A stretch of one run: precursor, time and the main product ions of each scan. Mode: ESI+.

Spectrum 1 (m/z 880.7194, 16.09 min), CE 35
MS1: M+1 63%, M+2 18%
peak_list = [(283.7472, 100), (429.5280, 39), (800.1154, 32), (261.3137, 31), (414.1181, 29), (564.8766, 27), (688.6410, 26), (354.8789, 26), (311.9812, 26), (544.6322, 26), (319.2570, 25), (500.7012, 24), (333.6595, 24), (681.4641, 24), (275.8673, 23), (233.0872, 23), (457.0854, 23), (303.8000, 23)]

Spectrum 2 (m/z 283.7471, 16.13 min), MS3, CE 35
peak_list = [(198.1481, 100), (283.7478, 83), (200.0310, 66), (273.5001, 40), (88.9029, 32), (84.7934, 27), (213.0542, 26), (87.4571, 25), (237.7566, 25), (89.6181, 25), (66.2318, 25), (65.0692, 24), (79.7525, 24), (239.6870, 24), (156.1737, 24), (121.1717, 24), (134.5327, 24), (94.5027, 23)]

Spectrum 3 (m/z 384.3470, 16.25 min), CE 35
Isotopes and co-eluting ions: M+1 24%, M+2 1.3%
peak_list = [(338.3419, 100)]

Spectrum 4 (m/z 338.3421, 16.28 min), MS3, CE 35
peak_list = [(321.3156, 100), (303.3051, 73), (149.1325, 5), (135.1166, 4), (163.1481, 4), (254.2482, 4), (268.2640, 4), (240.2326, 4), (226.2168, 4), (282.2797, 4), (177.1637, 3), (205.1951, 3), (212.2012, 3), (191.1797, 3), (219.2111, 2), (283.7482, 2), (247.2425, 2), (233.2266, 2)]

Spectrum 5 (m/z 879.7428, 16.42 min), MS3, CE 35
peak_list = [(283.7476, 100), (800.1259, 34), (782.1433, 29), (406.8187, 28), (587.2121, 28), (370.9251, 28), (437.8622, 27), (255.9655, 27), (495.1866, 27), (314.7314, 27), (301.8600, 26), (246.7502, 26), (276.5333, 25), (337.6026, 25), (232.9774, 25), (858.9492, 25), (633.9536, 25), (639.0140, 24)]

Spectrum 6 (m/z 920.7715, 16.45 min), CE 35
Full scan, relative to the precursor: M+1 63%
peak_list = [(283.7473, 100), (800.1201, 44), (442.0337, 36), (442.0508, 34), (486.3759, 33), (352.3896, 32), (736.9749, 31), (403.2427, 30), (358.1076, 30), (475.9047, 29), (428.7312, 28), (810.3054, 28), (270.9605, 28), (281.2737, 28), (313.9729, 27), (794.1641, 27), (386.1616, 26), (820.4219, 26)]

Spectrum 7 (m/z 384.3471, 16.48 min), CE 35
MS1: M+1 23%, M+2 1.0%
peak_list = [(338.3420, 100)]

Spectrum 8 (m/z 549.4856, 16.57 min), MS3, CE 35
peak_list = [(198.1497, 100), (200.0284, 85), (283.7475, 84), (273.4990, 50), (429.5509, 37), (241.6225, 33), (189.3360, 33), (283.8566, 32), (273.3435, 32), (273.6829, 29), (232.7494, 28), (469.7293, 28), (447.3891, 27), (330.3974, 27), (297.3050, 27), (175.4258, 27), (189.3770, 27), (305.3599, 26)]

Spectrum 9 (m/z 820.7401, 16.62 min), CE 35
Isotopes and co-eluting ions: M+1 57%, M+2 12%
peak_list = [(283.7475, 100), (800.0960, 40), (237.8091, 28), (779.1689, 28), (451.8659, 26), (480.1072, 25), (613.1454, 25), (777.4050, 25), (692.3072, 25), (636.3046, 25), (496.9122, 24), (697.4520, 24), (254.0120, 24), (768.7762, 24), (528.2328, 24), (570.8575, 24), (577.8962, 23), (289.9520, 23)]

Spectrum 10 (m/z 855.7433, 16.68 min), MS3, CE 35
peak_list = [(599.5018, 100), (837.7324, 29), (283.7470, 24), (525.4650, 12), (273.4989, 11), (577.5181, 10), (543.4771, 10), (437.8636, 10), (476.1586, 8), (436.9656, 8), (413.5235, 8), (375.3081, 8), (280.0496, 8), (304.9839, 8), (317.8072, 8), (321.3987, 8), (254.8556, 8), (291.7852, 8)]

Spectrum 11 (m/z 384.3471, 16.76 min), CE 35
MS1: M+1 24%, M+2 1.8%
peak_list = [(338.3418, 100)]

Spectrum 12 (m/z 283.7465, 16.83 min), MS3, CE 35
peak_list = [(198.1492, 100), (200.0317, 84), (283.7479, 69), (66.1353, 43), (273.5003, 39), (88.9034, 34), (198.0682, 29), (223.0631, 27), (83.1704, 26), (96.0019, 24), (79.7722, 23), (73.2338, 23), (230.0046, 23), (132.0257, 23), (125.7029, 22), (70.9377, 22), (137.9881, 22), (119.3074, 22)]

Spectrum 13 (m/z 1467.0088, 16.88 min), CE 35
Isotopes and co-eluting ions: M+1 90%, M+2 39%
peak_list = [(800.1063, 100), (1147.7024, 83), (792.5667, 81), (1121.6461, 75), (778.8420, 71), (539.1812, 70), (537.2973, 70), (711.2973, 69), (692.1096, 67), (1427.0632, 65), (589.4720, 65), (395.0490, 63), (634.7953, 62), (1093.1315, 62), (1150.1888, 61), (1106.9060, 61), (1270.1625, 60), (449.7484, 60)]

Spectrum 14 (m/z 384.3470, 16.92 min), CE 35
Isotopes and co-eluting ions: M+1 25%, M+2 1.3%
peak_list = [(338.3421, 100)]

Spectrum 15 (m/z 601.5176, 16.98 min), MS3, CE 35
peak_list = [(283.7478, 100), (198.1466, 87), (200.0317, 53), (200.0235, 44), (429.5743, 33), (273.4993, 33), (490.8403, 32), (170.0485, 31), (189.3455, 30), (179.7000, 30), (189.3652, 30), (348.4884, 30), (189.3370, 29), (577.2767, 29), (191.4296, 29), (442.0112, 29), (162.6973, 28), (359.0466, 28)]

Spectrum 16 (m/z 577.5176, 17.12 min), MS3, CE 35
peak_list = [(283.7468, 100), (198.1457, 88), (200.0311, 82), (429.5685, 35), (226.6576, 30), (257.6126, 28), (284.3271, 28), (373.9904, 27), (215.1227, 27), (382.9149, 26), (256.3030, 26), (519.9123, 25), (259.7934, 25), (245.9001, 25), (329.8144, 25), (197.7901, 24), (231.8241, 24), (459.9632, 24)]

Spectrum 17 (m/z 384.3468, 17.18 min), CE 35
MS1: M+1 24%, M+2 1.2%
peak_list = [(338.3419, 100)]

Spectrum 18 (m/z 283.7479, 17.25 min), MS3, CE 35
peak_list = [(198.1460, 100), (200.0285, 69), (283.7477, 65), (88.9021, 43), (66.1353, 33), (73.5108, 32), (273.5004, 30), (241.6358, 28), (168.8484, 25), (90.3008, 24), (145.3227, 22), (267.4794, 22), (174.3165, 22), (71.8561, 22), (192.3893, 22), (97.1881, 22), (161.5385, 21), (108.2257, 21)]

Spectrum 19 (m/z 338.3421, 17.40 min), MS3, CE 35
peak_list = [(321.3155, 100), (303.3050, 72), (268.2639, 5), (149.1323, 5), (240.2325, 4), (163.1481, 4), (135.1166, 4), (191.1797, 4), (254.2481, 3), (282.2794, 3), (226.2167, 3), (177.1637, 3), (109.1009, 3), (205.1953, 3), (212.2010, 3), (283.7480, 2), (198.1853, 2), (233.2266, 2)]

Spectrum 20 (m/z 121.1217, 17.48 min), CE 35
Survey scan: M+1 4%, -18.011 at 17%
peak_list = [(93.0692, 100), (65.9730, 86), (75.0607, 84), (93.1219, 84), (102.8825, 83), (79.9692, 81), (69.9986, 81), (98.1368, 77), (62.9863, 75), (105.0516, 74), (100.8699, 74), (95.1221, 72), (96.0021, 71), (110.9636, 69), (56.0845, 65)]

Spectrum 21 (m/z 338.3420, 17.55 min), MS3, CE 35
peak_list = [(321.3153, 100), (303.3049, 73), (149.1322, 5), (268.2637, 5), (163.1480, 5), (254.2484, 4), (177.1637, 4), (282.2793, 4), (135.1165, 3), (240.2324, 3), (283.7480, 3), (226.2168, 3), (191.1794, 3), (198.1402, 3), (212.2008, 3), (205.1952, 2), (109.1006, 2), (121.1008, 2)]

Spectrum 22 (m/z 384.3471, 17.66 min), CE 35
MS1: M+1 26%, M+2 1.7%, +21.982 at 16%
peak_list = [(338.3419, 100)]

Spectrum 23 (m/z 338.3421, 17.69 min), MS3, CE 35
peak_list = [(321.3155, 100), (303.3050, 73), (149.1323, 5), (240.2326, 5), (268.2636, 4), (254.2482, 4), (135.1166, 4), (282.2794, 4), (177.1636, 4), (163.1481, 4), (212.2012, 3), (191.1794, 3), (226.2168, 2), (233.2268, 2), (198.1418, 2), (121.1008, 2), (205.1953, 2), (198.1855, 2)]

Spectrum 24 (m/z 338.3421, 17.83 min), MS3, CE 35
peak_list = [(321.3152, 100), (303.3048, 76), (149.1323, 5), (268.2637, 5), (135.1165, 4), (177.1637, 4), (226.2167, 4), (163.1479, 4), (240.2325, 4), (254.2481, 4), (282.2793, 3), (283.7480, 3), (212.2009, 3), (205.1951, 3), (198.1423, 3), (219.2106, 3), (191.1791, 3), (247.2422, 3)]

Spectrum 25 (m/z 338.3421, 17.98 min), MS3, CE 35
peak_list = [(321.3153, 100), (303.3048, 74), (163.1481, 5), (149.1323, 5), (268.2637, 4), (282.2793, 4), (254.2479, 4), (135.1165, 4), (240.2325, 3), (191.1794, 3), (177.1638, 3), (226.2168, 3), (198.1431, 3), (121.1008, 3), (205.1953, 3), (283.7476, 3), (123.1165, 2), (109.1007, 2)]

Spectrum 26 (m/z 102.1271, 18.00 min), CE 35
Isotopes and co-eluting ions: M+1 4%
peak_list = [(102.1274, 100), (60.0802, 7)]

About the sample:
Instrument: Thermo LTQ XL
Run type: pooled QC
Method: reversed phase C18 UPLC, LTQ XL
Run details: chromatography: Reversed phase; ACQUITY UPLC BEH C18 (50 x 2.1mm,1.7um); material: Lung
Title: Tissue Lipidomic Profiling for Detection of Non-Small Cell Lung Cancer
